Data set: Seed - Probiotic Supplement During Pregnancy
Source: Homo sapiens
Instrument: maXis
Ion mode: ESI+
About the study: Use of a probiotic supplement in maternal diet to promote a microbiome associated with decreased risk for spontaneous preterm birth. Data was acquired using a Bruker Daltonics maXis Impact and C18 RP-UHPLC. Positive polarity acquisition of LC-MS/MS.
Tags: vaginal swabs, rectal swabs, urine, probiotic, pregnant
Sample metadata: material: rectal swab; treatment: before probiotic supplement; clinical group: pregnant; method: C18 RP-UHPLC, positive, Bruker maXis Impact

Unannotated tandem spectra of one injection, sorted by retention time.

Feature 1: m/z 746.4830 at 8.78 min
* (746.481) 100.0
* (603.533) 9.6
* (604.551) 2.0
* (184.074) 2.0
* (744.491) 1.9
* (726.174) 1.9
* (743.496) 1.9
* (337.110) 1.7

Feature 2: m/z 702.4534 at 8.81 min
* (702.454) 100.0
* (699.480) 40.8
* (699.981) 22.9
* (698.973) 16.7
* (184.075) 12.4
* (700.483) 10.1
* (365.135) 8.7
* (117.089) 2.3
* (157.117) 1.9
* (87.042) 1.9

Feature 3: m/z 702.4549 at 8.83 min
* (702.454) 100.0
* (699.476) 21.9
* (699.979) 17.4
* (184.073) 13.5
* (700.488) 6.9
* (365.134) 5.8
* (698.971) 4.1
* (175.131) 3.2
* (117.092) 2.9
* (337.110) 2.9

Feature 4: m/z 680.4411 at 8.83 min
* (680.441) 100.0
* (365.137) 52.7
* (337.106) 27.3
* (366.138) 13.2
* (538.523) 9.7
* (338.107) 5.8
* (677.466) 5.2
* (661.947) 4.8
* (661.462) 3.7
* (539.529) 3.1

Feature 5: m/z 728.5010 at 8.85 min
* (728.500) 100.0
* (725.831) 35.1
* (725.496) 32.2
* (726.165) 25.0
* (726.497) 11.1
* (724.968) 9.6
* (184.073) 3.2
* (726.830) 2.9
* (725.977) 1.9
* (702.450) 1.2

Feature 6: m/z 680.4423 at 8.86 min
* (680.441) 100.0
* (365.137) 58.7
* (337.105) 23.6
* (366.141) 15.2
* (677.453) 5.3
* (538.523) 5.0
* (367.144) 4.2
* (243.100) 3.8
* (661.459) 3.8
* (677.940) 2.8

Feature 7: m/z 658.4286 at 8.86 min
* (658.427) 100.0
* (656.470) 1.5
* (655.445) 1.5

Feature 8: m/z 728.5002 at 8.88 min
* (728.499) 100.0
* (725.830) 12.4
* (725.496) 12.3
* (726.166) 9.5
* (726.499) 4.5
* (726.832) 2.0
* (184.074) 1.0
* (724.971) 0.8

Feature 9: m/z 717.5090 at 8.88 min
* (447.294) 100.0
* (389.253) 73.6
* (117.092) 65.2
* (175.133) 64.6
* (505.334) 63.8
* (563.378) 54.4
* (621.420) 41.0
* (438.289) 40.7
* (186.124) 37.4
* (313.200) 36.4

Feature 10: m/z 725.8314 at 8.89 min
* (725.831) 100.0
* (723.395) 10.8
* (337.104) 4.8
* (250.254) 4.6
* (723.542) 2.4
* (671.348) 2.2
* (447.298) 2.1
* (723.496) 2.0
* (667.333) 1.9
* (679.465) 1.8

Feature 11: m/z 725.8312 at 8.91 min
* (725.833) 100.0
* (337.106) 37.9
* (338.107) 6.4
* (250.252) 4.4
* (723.404) 3.8
* (563.380) 3.4
* (117.090) 2.5
* (233.175) 2.5
* (505.337) 2.4
* (264.271) 2.3

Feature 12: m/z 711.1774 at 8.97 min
* (709.416) 100.0
* (117.091) 10.2
* (708.405) 8.5
* (653.355) 8.5
* (115.077) 5.9
* (579.282) 5.7
* (708.473) 5.6
* (365.137) 4.8
* (563.372) 3.8
* (175.133) 3.8
